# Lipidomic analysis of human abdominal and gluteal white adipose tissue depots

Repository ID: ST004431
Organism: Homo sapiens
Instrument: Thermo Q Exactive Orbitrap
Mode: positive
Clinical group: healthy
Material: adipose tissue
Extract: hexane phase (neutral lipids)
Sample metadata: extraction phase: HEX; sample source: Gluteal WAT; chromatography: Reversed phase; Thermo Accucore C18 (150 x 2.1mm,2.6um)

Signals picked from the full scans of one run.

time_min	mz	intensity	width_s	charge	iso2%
9.99	647.4240	1.5e5	19	-	-
9.99	328.0821	1.1e5	322	-	-
9.99	758.5714	9.8e4	37	-	-
9.99	558.4728	8.0e4	13	-	-
9.99	746.5651	6.4e4	19	-	-
9.99	692.8365	6.3e4	27	-	-
9.99	271.1906	5.9e4	35	-	-
9.99	490.8709	5.6e4	77	-	-
10.04	999.2921	5.2e5	8	1	-
10.04	998.2914	5.1e5	11	-	-
10.04	552.4334	1.0e5	11	-	-
10.04	422.8827	9.5e4	186	-	-
10.04	865.7699	8.8e4	247	-	-
10.04	315.2537	8.0e4	125	-	-
10.04	513.4200	5.7e4	19	-	-
10.08	495.8353	6.3e4	53	-	-
10.13	519.4399	1.9e5	45	1	-
10.13	438.3498	6.0e4	13	-	-
10.17	335.1260	5.4e5	229	1	-
10.17	586.5422	9.9e4	285	-	-
10.17	579.4278	6.2e4	19	-	-
10.17	483.8438	6.2e4	40	-	-
10.21	301.1417	6.6e5	221	-	-
10.21	531.4872	2.5e5	13	-	-
10.21	395.2889	8.2e4	13	-	-
10.21	505.8925	6.0e4	24	-	-
10.21	446.8891	6.0e4	37	-	-
10.26	509.5056	5.3e5	16	1	-
10.26	447.3840	1.7e5	88	-	-
10.26	554.4283	1.6e5	29	-	-
10.26	551.4254	8.4e4	11	-	-
10.30	521.3194	6.0e5	13	-	-
10.30	573.8510	1.1e5	287	-	-
10.30	454.8666	8.2e4	40	-	-
10.30	429.2614	7.7e4	74	-	-
10.30	546.8327	7.3e4	24	-	-
10.35	518.4581	1.0e6	19	1	-
10.35	682.5411	2.4e5	11	-	-
10.35	905.8372	1.7e5	407	1	-
10.35	622.5057	1.3e5	11	-	-
10.35	511.3565	1.2e5	16	-	-
10.35	736.6104	1.1e5	40	-	-
10.35	881.7602	1.1e5	53	-	-
10.35	514.4847	9.3e4	35	-	-
10.35	257.1905	8.9e4	362	-	-
10.35	294.2412	8.5e4	19	-	-
10.35	273.1855	8.1e4	199	-	-
10.35	257.1001	7.9e4	45	-	-
10.39	369.3524	1.6e6	16	1	-
10.39	473.4001	8.9e5	16	1	-
10.39	357.1477	7.9e5	21	1	-
10.39	371.1634	6.9e5	21	1	-
10.39	531.4422	6.3e5	19	1	-
10.39	672.5439	4.4e5	13	1	-
10.39	343.1321	3.3e5	40	-	-
10.39	385.1791	3.0e5	16	-	-
10.39	580.4955	2.8e5	11	-	-
10.39	585.4507	1.9e5	13	-	-
10.39	686.5566	1.5e5	32	-	-
10.39	290.8671	1.4e5	562	-	-
10.39	608.5269	1.3e5	13	-	-
10.39	415.1067	1.2e5	203	-	-
10.39	477.0978	1.2e5	13	-	-
10.39	365.2783	1.1e5	11	-	-
10.39	442.1259	1.1e5	619	-	-
10.39	696.5788	1.1e5	56	-	-
10.39	556.5310	1.1e5	13	-	-
10.39	950.8044	9.6e4	16	-	-
10.39	497.4577	9.3e4	37	-	-
10.39	504.4428	8.9e4	11	-	-
10.39	396.9077	8.3e4	160	-	-
10.39	478.8450	7.7e4	141	-	-
10.39	456.1418	7.7e4	223	-	-
10.39	546.4643	7.6e4	13	-	-
10.39	328.3216	7.3e4	136	-	-
10.44	780.6363	4.4e5	19	1	-
10.44	632.5276	3.8e5	11	-	-
10.44	642.5323	2.2e5	37	1	-
10.44	546.4886	2.0e5	11	-	-
10.44	544.4229	1.1e5	66	-	-
10.44	659.2885	8.5e4	21	-	-
10.44	504.8610	8.3e4	80	-	-
10.44	641.8392	7.9e4	184	-	-
10.44	916.7982	7.2e4	32	-	-
10.48	554.5157	3.0e5	11	-	-
10.48	576.4986	2.8e5	13	-	-
10.48	533.4557	2.6e5	27	-	-
10.48	662.5022	2.5e5	16	-	-
10.48	299.1108	1.9e5	178	-	-
10.48	368.8834	1.5e5	335	-	-
10.48	528.4998	1.5e5	16	-	-
10.48	511.4739	1.4e5	51	-	-
10.48	918.8127	1.1e5	325	-	-
10.48	261.1118	8.9e4	207	-	-
10.48	427.8475	8.6e4	261	-	-
10.48	838.7494	8.6e4	279	-	-
10.48	825.7748	8.4e4	285	-	-
10.48	656.5835	7.2e4	53	-	-
10.48	698.5941	7.2e4	152	-	-
10.52	774.2539	1.2e6	11	1	60
10.52	561.4504	1.2e6	11	-	-
10.52	577.4446	8.9e5	11	1	-
10.52	556.4945	8.7e5	13	1	-
10.52	593.4186	2.3e5	24	-	-
10.52	507.1392	8.7e4	242	-	-
10.52	532.8826	8.6e4	35	-	-
10.57	563.4675	3.9e5	13	-	-
10.57	686.4993	2.6e5	16	-	-
10.57	383.3163	1.7e5	16	-	-
10.57	488.3594	1.4e5	750	-	-
10.61	736.5430	1.7e6	16	1	15
10.61	753.4243	1.7e6	13	1	-
10.61	722.5304	1.4e6	19	-	-
10.61	607.3935	1.2e6	13	-	-
10.61	745.4922	8.7e5	16	1	-
10.61	731.4920	8.6e5	16	1	-
10.61	608.3942	8.1e5	11	-	-
10.61	706.4948	6.8e5	11	-	-
10.61	707.4967	5.5e5	11	-	-
10.61	770.4166	5.4e5	11	-	-
10.61	551.2969	3.3e5	13	-	-
10.61	668.6203	2.0e5	19	-	-
10.61	670.4111	1.9e5	16	-	-
10.61	781.5343	1.8e5	11	-	-
10.61	304.1549	1.6e5	193	-	-
10.66	752.5382	1.2e6	19	1	24
10.66	680.4320	1.1e6	13	-	-
10.66	821.4103	5.5e5	11	1	-
10.66	708.5763	4.7e5	19	-	-
10.66	708.4473	3.5e5	21	-	-
10.66	648.4286	3.1e5	11	-	-
10.66	750.5220	2.2e5	16	-	-
10.66	873.7762	2.0e5	128	-	-
10.66	754.6205	1.9e5	38	-	-
10.66	751.5546	1.7e5	16	-	-
10.66	862.7866	1.6e5	120	-	-
10.66	571.4616	1.5e5	136	-	-
10.66	270.2150	1.2e5	413	-	-
10.66	342.3738	1.1e5	395	-	-
10.66	476.3085	9.3e4	86	-	-
10.70	721.5077	7.6e5	19	-	-
10.70	835.5248	4.6e5	21	1	-
10.70	722.5020	4.1e5	21	-	-
10.70	1045.6510	3.2e5	19	-	-
10.70	314.2774	1.3e5	43	-	-
10.70	283.2273	1.3e5	155	-	-
10.70	253.1804	1.2e5	322	-	-
10.70	656.5493	1.2e5	67	-	-
10.70	458.3486	7.6e4	35	-	-
10.74	564.4996	9.5e5	8	1	-
10.74	547.4731	6.9e5	13	1	-
10.74	1075.7127	3.7e5	21	1	-
10.74	478.8450	1.1e5	155	-	-
10.74	272.9450	1.1e5	294	-	-
10.74	439.8168	1.0e5	94	-	-
10.79	582.5103	1.3e6	27	1	-
10.79	300.2025	1.2e5	257	-	-
10.79	860.5973	9.9e4	121	-	-
10.79	315.2536	7.2e4	64	-	-
10.84	613.4815	9.9e5	14	1	15
10.84	587.4658	9.3e5	13	1	-
10.84	629.4566	2.5e5	11	-	-
10.84	337.2740	1.7e5	35	-	-
10.84	306.8524	1.2e5	150	-	-
10.84	704.0105	8.7e4	94	-	-
10.84	623.4533	7.7e4	16	-	-
10.84	585.5298	6.3e4	19	-	-
10.88	522.5254	4.2e5	8	-	-
10.88	341.2330	8.2e4	147	-	-
10.88	527.9061	8.1e4	46	-	-
10.88	792.7096	8.0e4	86	-	-
10.88	656.5839	7.9e4	62	-	-
10.88	786.6019	7.0e4	11	-	-
10.92	505.3538	7.8e4	64	-	-
10.92	535.4013	7.0e4	40	-	-
10.92	532.8828	6.7e4	24	-	-
10.97	550.2189	5.0e5	14	1	29
10.97	375.8450	6.4e4	38	-	-
11.02	1072.3100	3.4e5	11	1	105
11.02	797.7436	7.9e4	70	-	-
11.02	289.2744	6.7e4	59	-	-
11.06	634.5421	1.6e6	19	1	-
11.06	639.4975	7.9e5	19	1	-
11.06	655.4720	1.7e5	16	-	-
11.06	426.8426	9.2e4	73	-	-
11.06	334.8763	8.1e4	62	-	-
11.06	279.1807	7.4e4	94	-	-
11.11	598.5058	7.7e5	19	1	-
11.11	603.4610	4.8e5	19	1	-
11.11	546.4563	3.3e5	13	-	-
11.11	540.3959	2.0e5	16	-	-
11.11	619.4351	1.1e5	13	-	-
11.11	317.8861	1.1e5	153	-	-
11.11	266.1734	8.0e4	118	-	-
11.11	305.9127	6.8e4	27	-	-
11.15	358.8546	1.0e5	153	-	-
11.15	760.5853	9.3e4	16	-	-
11.15	514.8778	7.6e4	59	-	-
11.15	284.8705	7.2e4	62	-	-
11.15	362.2909	6.8e4	51	-	-
